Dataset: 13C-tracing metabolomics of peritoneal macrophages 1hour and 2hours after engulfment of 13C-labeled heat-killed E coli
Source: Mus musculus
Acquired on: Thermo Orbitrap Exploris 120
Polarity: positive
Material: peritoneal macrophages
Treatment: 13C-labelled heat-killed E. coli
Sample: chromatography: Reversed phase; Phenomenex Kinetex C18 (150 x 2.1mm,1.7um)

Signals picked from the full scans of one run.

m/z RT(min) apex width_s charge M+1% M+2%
110.522 0.70 3.7e4 2 - - -
172.956 0.70 2.5e5 5 - - -
174.957 0.70 1.0e5 5 - - -
86.097 0.71 7.8e5 4 1 3 -
234.957 0.71 9.0e4 5 - - -
174.953 0.71 8.0e4 7 - - -
344.014 0.71 7.0e4 10 - - -
177.958 0.71 6.0e4 8 - - -
259.021 0.71 5.8e4 10 - - -
302.020 0.71 4.8e4 11 - - -
229.907 0.71 4.4e4 3 - - -
100.076 0.71 1.7e5 64 - - -
443.986 0.71 9.7e4 4 - - -
83.061 0.71 4.6e4 9 - - -
280.097 0.71 4.6e4 37 - - -
238.952 0.71 4.0e4 4 - - -
193.930 0.71 1.0e5 6 - - -
218.984 0.71 9.9e4 5 - - -
381.986 0.71 9.0e4 4 - - -
195.968 0.71 8.4e4 8 - - -
308.103 0.71 4.4e4 4 - - -
119.001 0.71 4.0e4 8 - - -
195.102 0.71 3.8e4 59 - - -
110.020 0.72 6.1e5 3 - - -
112.520 0.72 4.3e4 3 - - -
465.968 0.72 4.0e4 5 - - -
308.081 0.72 3.9e4 2 - - -
90.008 0.72 5.5e4 2 - - -
256.103 0.72 4.4e4 3 - - -
82.537 0.73 6.5e5 3 - - -
403.233 0.73 4.7e5 61 1 25 -
187.000 0.73 1.7e5 12 - - -
316.083 0.73 1.7e5 3 - - -
349.018 0.73 5.6e4 6 - - -
285.917 0.73 4.2e4 15 - - -
371.020 0.73 4.9e4 10 - - -
92.522 0.73 4.7e4 36 - - -
112.520 0.73 4.7e4 7 - - -
448.290 0.73 4.3e4 3 - - -
71.029 0.73 4.2e4 5 - - -
167.013 0.74 1.1e5 61 - - -
110.522 0.74 5.9e4 1 - - -
211.941 0.74 5.2e4 7 - - -
74.096 0.74 4.6e4 4 - - -
337.015 0.74 4.5e4 9 - - -
106.520 0.74 4.3e4 7 - - -
145.990 0.74 4.2e4 6 - - -
81.521 0.74 8.4e5 4 - - -
113.964 0.74 4.1e5 4 - - -
168.983 0.74 1.3e5 7 - - -
109.522 0.74 5.1e4 9 - - -
102.034 0.75 6.9e5 36 - - -
127.979 0.75 7.0e4 7 - - -
155.975 0.75 5.0e4 58 - - -
162.993 0.75 4.7e4 9 - - -
99.531 0.75 3.6e5 60 - - -
186.993 0.75 1.0e5 12 - - -
178.991 0.75 9.7e4 59 - - -
140.996 0.75 7.7e4 9 - - -
329.160 0.75 7.1e4 63 - - -
134.039 0.75 4.2e4 7 - - -
125.986 0.75 2.1e5 60 - - -
105.520 0.75 6.9e4 6 - - -
144.982 0.75 6.3e4 15 - - -
97.534 0.76 4.6e4 6 - - -
190.988 0.76 2.6e5 16 - - -
173.980 0.76 8.7e4 14 - - -
108.518 0.76 8.1e4 15 - - -
142.967 0.76 6.7e4 13 - - -
186.009 0.76 5.0e4 10 - - -
110.020 0.77 8.3e5 13 - - -
112.018 0.77 4.6e5 16 - - -
343.212 0.77 1.3e5 65 - - -
182.029 0.77 8.3e4 8 - - -
165.983 0.77 4.9e4 54 - - -
184.986 0.77 2.6e5 58 1 7 -
169.977 0.77 1.7e5 30 - - -
210.009 0.77 4.8e4 7 - - -
139.988 0.77 4.4e4 16 - - -
143.959 0.78 4.4e4 47 - - -
608.089 0.78 5.0e4 12 - - -
186.981 0.79 9.8e4 58 - - -
101.012 0.80 4.2e4 9 - - -
428.037 0.80 4.0e4 16 - - -
170.982 0.80 1.3e5 14 - - -
128.951 0.81 2.8e5 45 - - -
98.014 0.81 1.6e5 42 - - -
78.999 0.81 3.9e4 10 - - -
100.510 0.81 6.4e5 14 - - -
214.004 0.82 1.4e5 14 1 8 -
110.522 0.83 7.6e4 5 - - -
146.961 0.84 7.9e4 57 - - -
168.013 0.86 6.3e4 11 - - -
81.521 0.87 8.8e5 2 - - -
90.009 0.87 1.0e5 17 - - -
126.972 0.87 9.2e4 58 - - -
86.097 0.88 5.5e5 7 - - -
101.509 0.89 8.4e4 58 - - -
83.038 0.89 6.8e4 11 - - -
138.122 0.90 4.1e4 10 - - -
